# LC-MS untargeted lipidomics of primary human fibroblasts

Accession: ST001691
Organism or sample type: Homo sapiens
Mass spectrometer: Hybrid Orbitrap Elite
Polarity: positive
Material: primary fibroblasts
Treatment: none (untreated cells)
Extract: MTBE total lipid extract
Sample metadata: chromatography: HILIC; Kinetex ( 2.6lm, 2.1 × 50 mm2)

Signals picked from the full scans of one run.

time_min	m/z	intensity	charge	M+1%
5.29	253.180	4.6e3	-	-
5.30	315.178	6.0e3	-	-
5.30	534.311	5.8e3	-	-
5.30	214.040	5.4e3	-	-
5.30	350.327	5.3e3	-	-
5.30	528.389	4.5e3	-	-
5.30	544.384	3.7e3	-	-
5.31	220.206	6.9e3	-	-
5.31	722.527	5.1e3	-	-
5.31	498.379	4.1e3	-	-
5.33	468.389	7.3e3	-	-
5.33	359.204	5.5e3	-	-
5.33	288.955	5.1e3	-	-
5.33	325.220	4.7e3	-	-
5.33	385.296	4.2e3	-	-
5.33	202.180	2.8e3	-	-
5.34	261.131	6.3e3	-	-
5.34	389.269	5.8e3	-	-
5.34	514.374	5.2e3	-	-
5.36	313.128	9.9e3	-	-
5.36	737.546	5.2e3	-	-
5.36	366.264	5.0e3	-	-
5.36	325.144	4.7e3	-	-
5.37	328.284	5.2e3	-	-
5.37	636.593	5.0e3	-	-
5.37	400.306	4.2e3	-	-
5.37	417.377	3.8e3	-	-
5.38	234.134	4.2e3	-	-
5.40	354.285	7.6e3	-	-
5.40	313.237	5.3e3	-	-
5.40	685.202	5.1e3	-	-
5.41	438.379	5.7e3	-	-
5.41	520.332	5.2e3	-	-
5.41	244.206	4.6e3	-	-
5.41	288.217	4.4e3	-	-
5.41	463.317	4.2e3	-	-
5.42	310.231	6.1e3	-	-
5.42	251.201	5.1e3	-	-
5.42	526.431	4.9e3	-	-
5.42	201.112	4.3e3	-	-
5.42	331.168	3.8e3	-	-
5.42	347.896	3.7e3	-	-
5.42	349.003	3.6e3	-	-
5.44	272.186	8.2e3	-	-
5.44	310.223	6.9e3	-	-
5.44	760.219	4.6e3	-	-
5.44	332.999	3.8e3	-	-
5.45	296.207	9.1e3	-	-
5.45	722.527	5.4e3	-	-
5.45	210.170	3.7e3	-	-
5.45	319.266	3.6e3	-	-
5.47	317.193	1.1e4	-	-
5.47	430.353	6.6e3	-	-
5.47	358.295	6.1e3	-	-
5.48	380.337	6.6e3	-	-
5.48	209.201	5.0e3	-	-
5.48	428.373	4.3e3	-	-
5.48	664.457	3.5e3	-	-
5.49	217.107	1.1e4	-	-
5.49	424.363	7.7e3	-	-
5.49	215.080	6.9e3	-	-
5.49	444.332	6.0e3	-	-
5.49	455.348	5.5e3	-	-
5.49	244.191	5.1e3	-	-
5.49	279.232	4.9e3	-	-
5.49	416.301	4.6e3	-	-
5.49	304.300	4.5e3	-	-
5.49	1146.342	3.8e3	-	-
5.51	337.212	7.6e3	-	-
5.51	478.389	7.2e3	-	-
5.51	388.254	6.7e3	-	-
5.51	489.314	6.6e3	-	-
5.51	308.280	5.5e3	-	-
5.51	312.238	4.8e3	-	-
5.52	374.063	9.3e3	-	-
5.52	277.910	3.6e3	-	-
5.53	815.700	9.7e3	-	-
5.53	427.378	9.1e3	-	-
5.53	407.206	5.5e3	-	-
5.53	353.251	4.7e3	-	-
5.53	371.291	4.4e3	-	-
5.53	241.180	4.1e3	-	-
5.53	250.217	3.9e3	-	-
5.55	300.897	9.1e3	-	-
5.55	218.071	7.3e3	-	-
5.55	681.483	6.6e3	-	-
5.55	300.217	5.3e3	-	-
5.55	268.139	4.0e3	-	-
5.56	349.201	5.9e3	-	-
5.56	359.204	5.1e3	-	-
5.56	250.954	4.0e3	-	-
5.58	280.163	8.0e3	-	-
5.58	389.269	6.8e3	-	-
5.58	396.332	6.7e3	-	-
5.58	476.306	5.3e3	-	-
5.58	570.457	4.5e3	-	-
5.58	267.195	4.3e3	-	-
5.58	223.154	4.0e3	-	-
5.59	336.311	9.9e3	-	-
5.59	289.274	8.6e3	-	-
5.59	229.144	3.7e3	-	-
5.60	287.889	8.3e3	-	-
5.60	225.196	6.5e3	-	-
5.60	456.368	6.4e3	-	-
5.60	244.206	5.4e3	-	-
5.62	259.098	8.2e3	-	-
5.62	435.197	7.8e3	-	-
5.62	330.264	6.8e3	-	-
5.62	221.074	5.9e3	-	-
5.63	664.624	6.0e3	-	-
5.63	428.337	5.8e3	-	-
5.63	723.513	5.2e3	-	-
5.63	237.185	5.1e3	-	-
5.63	834.239	4.7e3	-	-
5.63	600.468	3.7e3	-	-
5.64	223.169	3.9e3	-	-
5.66	270.279	5.1e3	-	-
5.66	472.363	3.9e3	-	-
5.66	314.269	3.2e3	-	-
5.67	639.611	6.8e3	-	-
5.67	235.154	5.6e3	-	-
5.67	295.227	4.1e3	-	-
5.68	556.441	8.1e3	-	-
5.68	801.684	7.3e3	-	-
5.68	326.378	6.7e3	-	-
5.68	212.939	4.1e3	-	-
5.70	511.327	1.0e4	-	-
5.70	290.916	8.6e3	-	-
5.70	312.165	7.8e3	-	-
5.70	269.211	6.7e3	-	-
5.70	277.144	6.0e3	-	-
5.70	210.134	4.6e3	-	-
5.71	799.669	1.1e4	-	-
5.71	286.958	9.9e3	-	-
5.71	760.219	6.4e3	-	-
5.71	313.127	6.1e3	-	-
5.71	441.332	5.1e3	-	-
5.71	430.352	4.8e3	-	-
5.71	213.148	3.6e3	-	-
5.73	220.206	7.0e3	-	-
5.73	492.404	5.5e3	-	-
5.73	352.306	4.7e3	-	-
5.73	346.032	4.3e3	-	-
5.74	340.212	7.4e3	-	-
5.74	310.222	7.4e3	-	-
5.74	358.035	7.3e3	-	-
5.74	314.916	7.0e3	-	-
5.74	722.527	6.4e3	-	-
5.74	400.350	6.4e3	-	-
5.74	363.253	4.1e3	-	-
5.75	407.056	7.3e3	-	-
5.75	271.917	6.2e3	-	-
5.75	438.379	5.0e3	-	-
5.77	350.326	7.3e3	-	-
5.77	228.269	6.7e3	-	-
5.77	312.238	4.5e3	-	-
5.77	513.838	4.2e3	-	-
5.77	430.389	3.6e3	-	-
5.78	258.112	1.1e4	-	-
5.78	420.319	8.3e3	-	-
5.78	477.368	7.1e3	-	-
5.78	364.342	5.7e3	-	-
5.78	300.202	4.8e3	-	-
5.79	349.201	4.9e3	-	-
5.81	387.058	6.1e3	-	-
5.81	287.077	4.6e3	-	-
5.81	428.337	4.4e3	-	-
5.81	304.175	4.1e3	-	-
5.81	300.254	2.4e3	-	-
5.82	304.300	5.3e3	-	-
5.82	437.345	5.2e3	-	-
5.82	202.107	4.4e3	-	-
5.82	288.955	3.8e3	-	-
5.84	222.113	6.5e3	-	-
5.84	301.060	6.5e3	-	-
5.84	341.924	6.3e3	-	-
5.84	907.260	4.1e3	-	-
5.85	248.237	5.0e3	-	-
5.85	440.358	4.7e3	-	-
5.85	402.094	3.8e3	-	-
5.86	731.606	1.1e4	1	51
5.86	277.201	7.0e3	-	-
5.86	396.332	6.1e3	-	-
5.86	228.232	5.2e3	-	-
5.88	313.127	6.9e3	-	-
5.88	384.295	6.3e3	-	-
5.88	416.232	5.4e3	-	-
5.88	414.321	3.9e3	-	-
5.89	237.170	1.1e4	-	-
5.89	332.212	8.2e3	-	-
5.89	322.259	5.7e3	-	-
5.89	281.196	5.2e3	-	-
5.89	223.154	5.0e3	-	-
5.89	295.227	4.6e3	-	-
5.89	331.168	3.9e3	-	-
5.89	227.175	3.8e3	-	-
5.89	259.151	3.6e3	-	-
5.90	663.453	6.1e3	-	-
5.90	470.383	5.2e3	-	-
5.90	222.149	4.6e3	-	-
5.90	416.337	3.2e3	-	-
5.90	304.107	3.0e3	-	-
5.92	717.591	9.6e3	1	70
5.92	260.114	6.0e3	-	-
5.92	455.348	4.6e3	-	-
5.92	215.128	3.1e3	-	-
5.93	202.180	5.9e3	-	-
5.93	372.311	5.6e3	-	-
5.95	295.211	9.0e3	-	-
5.95	723.513	5.5e3	-	-
5.95	209.201	5.3e3	-	-
5.95	223.169	4.1e3	-	-
5.96	356.191	6.7e3	-	-
5.96	407.055	6.6e3	-	-
5.96	299.889	6.5e3	-	-
5.96	315.178	5.5e3	-	-
5.96	250.217	4.5e3	-	-
5.96	206.846	2.9e3	-	-
5.97	722.527	6.7e3	-	-
5.97	533.340	6.0e3	-	-
5.97	319.266	4.6e3	-	-
5.97	382.926	3.8e3	-	-
5.99	430.352	4.5e3	-	-
5.99	364.342	4.4e3	-	-
5.99	409.219	3.9e3	-	-
6.00	701.559	9.7e3	-	-
6.00	267.196	6.1e3	-	-
6.00	250.954	5.7e3	-	-
6.00	271.227	4.8e3	-	-
6.00	298.274	4.6e3	-	-
6.01	303.947	5.3e3	-	-
6.01	286.238	5.0e3	-	-
6.01	465.376	5.0e3	-	-
6.01	277.143	4.9e3	-	-
6.01	258.107	4.7e3	-	-
6.01	686.200	4.6e3	-	-
6.03	337.212	8.4e3	-	-
6.03	424.363	8.0e3	-	-
6.03	442.352	6.5e3	-	-
6.03	396.314	6.5e3	-	-
6.03	664.624	5.6e3	-	-
6.03	313.882	5.6e3	-	-
6.03	472.363	4.5e3	-	-
6.03	400.342	4.4e3	-	-
6.03	430.389	4.3e3	-	-
6.03	212.939	4.0e3	-	-
6.03	340.916	3.7e3	-	-
6.04	255.159	9.2e3	-	-
6.04	228.269	7.4e3	-	-
6.04	341.924	6.0e3	-	-
6.04	286.921	5.6e3	-	-
6.04	413.362	4.8e3	-	-
6.04	227.128	4.6e3	-	-
6.04	565.566	3.9e3	-	-
6.04	227.164	3.2e3	-	-
6.06	332.212	6.9e3	-	-
6.06	310.230	6.2e3	-	-
6.06	476.306	5.9e3	-	-
6.06	314.269	5.7e3	-	-
6.06	283.175	5.7e3	-	-
6.06	324.274	5.0e3	-	-
6.06	223.154	4.9e3	-	-
6.06	295.231	4.6e3	-	-
6.06	329.193	4.2e3	-	-
6.06	408.368	3.9e3	-	-
6.06	416.337	3.6e3	-	-
6.07	344.228	7.1e3	-	-
6.07	297.242	6.4e3	-	-
6.07	314.916	5.5e3	-	-
6.07	279.948	4.4e3	-	-
6.08	206.243	1.1e4	-	-
6.08	400.071	8.8e3	-	-
6.08	285.096	8.2e3	-	-
6.08	354.285	7.0e3	-	-
6.08	675.543	6.8e3	-	-
6.08	248.237	5.3e3	-	-
6.08	389.268	5.1e3	-	-
6.08	455.348	3.8e3	-	-
6.10	363.172	5.0e3	-	-
6.10	438.378	3.3e3	-	-
6.11	374.063	8.2e3	-	-
6.11	556.441	7.1e3	-	-
6.11	250.972	6.2e3	-	-
6.11	600.467	5.1e3	-	-
6.11	340.233	3.9e3	-	-
6.11	368.425	2.4e3	-	-
6.12	416.232	8.5e3	-	-
6.12	313.127	7.2e3	-	-
6.12	259.098	5.6e3	-	-
6.14	296.207	6.7e3	-	-
6.14	356.192	5.7e3	-	-
6.14	393.291	5.1e3	-	-
6.14	308.280	3.8e3	-	-
6.14	252.181	3.7e3	-	-
6.15	347.183	7.5e3	-	-
6.15	364.342	6.3e3	-	-
6.15	287.076	6.1e3	-	-
6.15	482.405	5.3e3	-	-
6.15	319.266	4.0e3	-	-
6.16	663.453	6.9e3	-	-
6.16	456.368	5.9e3	-	-
6.16	255.196	5.3e3	-	-
6.16	430.389	4.0e3	-	-
6.16	417.377	3.8e3	-	-
6.16	221.074	3.3e3	-	-
6.18	251.000	8.7e3	-	-
6.18	442.353	5.0e3	-	-
6.18	331.168	4.5e3	-	-
6.18	329.892	4.4e3	-	-
6.18	358.295	4.2e3	-	-
6.18	295.227	3.8e3	-	-
6.19	667.642	5.9e3	-	-
6.19	385.306	2.4e3	-	-
6.21	280.162	7.9e3	-	-
6.21	613.552	4.4e3	-	-
6.21	1503.265	3.3e3	-	-
6.22	235.000	7.6e3	-	-
6.22	212.939	5.5e3	-	-
6.22	249.170	5.0e3	-	-
6.22	224.186	4.9e3	-	-
6.22	261.131	4.6e3	-	-
6.22	268.139	4.5e3	-	-
6.22	244.206	4.3e3	-	-
6.22	271.227	3.9e3	-	-
6.23	610.576	8.4e3	-	-
6.23	737.546	7.5e3	-	-
6.23	249.206	6.9e3	-	-
6.23	366.264	6.0e3	-	-
6.23	584.472	5.1e3	-	-
6.23	636.592	4.5e3	-	-
6.23	389.268	2.4e3	-	-
6.25	424.363	6.7e3	-	-
6.25	555.353	6.7e3	-	-
6.25	611.183	6.3e3	-	-
6.25	486.342	5.4e3	-	-
6.25	215.128	4.1e3	-	-
6.25	421.225	3.2e3	-	-
6.26	225.196	7.0e3	-	-
6.26	440.358	6.3e3	-	-
6.26	277.144	6.3e3	-	-
6.26	458.347	5.7e3	-	-
6.26	530.368	3.9e3	-	-
6.27	240.181	1.2e4	-	-
6.27	833.240	8.9e3	1	59
6.27	271.917	6.7e3	-	-
6.27	1146.339	5.2e3	-	-
6.27	252.997	4.1e3	-	-
6.27	314.269	3.9e3	-	-
6.27	452.394	3.9e3	-	-
6.27	644.494	3.2e3	-	-
6.27	220.070	2.8e3	-	-
6.29	722.526	7.9e3	-	-
6.29	685.203	6.6e3	-	-
6.29	322.259	6.4e3	-	-
6.29	262.253	6.4e3	-	-
6.29	262.074	3.7e3	-	-
6.29	338.217	3.5e3	-	-
6.30	304.300	7.1e3	-	-
6.30	223.154	5.8e3	-	-
6.30	329.193	4.9e3	-	-
6.30	430.352	4.3e3	-	-
6.32	400.378	1.1e4	-	-
6.32	352.306	5.4e3	-	-
6.32	360.170	5.1e3	-	-
6.32	280.264	4.9e3	-	-
6.32	363.172	4.7e3	-	-
6.32	416.300	4.5e3	-	-
6.32	301.060	4.4e3	-	-
6.32	282.279	3.8e3	-	-
6.33	313.127	7.6e3	-	-
6.33	428.337	5.2e3	-	-
6.33	259.098	5.1e3	-	-
6.33	407.206	4.4e3	-	-
6.33	274.201	2.5e3	-	-
6.34	664.623	7.1e3	-	-
6.34	223.169	5.7e3	-	-
6.34	484.363	5.2e3	-	-
6.34	252.181	5.1e3	-	-
6.34	228.232	4.5e3	-	-
6.34	400.097	3.6e3	-	-
6.36	300.202	5.9e3	-	-
6.36	384.347	5.1e3	-	-
6.36	513.838	3.7e3	-	-
6.37	268.212	7.9e3	-	-
6.37	269.211	7.8e3	-	-
6.37	408.245	7.6e3	-	-
6.37	400.071	6.4e3	-	-
6.37	252.217	6.0e3	-	-
6.37	347.183	5.5e3	-	-
6.37	286.921	4.9e3	-	-
6.37	526.431	4.6e3	-	-
6.37	229.202	3.0e3	-	-
6.38	472.363	4.7e3	-	-
6.38	750.558	4.3e3	-	-
6.40	407.055	7.4e3	-	-
6.40	306.134	6.5e3	-	-
6.40	241.180	5.6e3	-	-
6.40	600.468	5.6e3	-	-
6.40	432.280	5.2e3	-	-
6.40	209.138	4.5e3	-	-
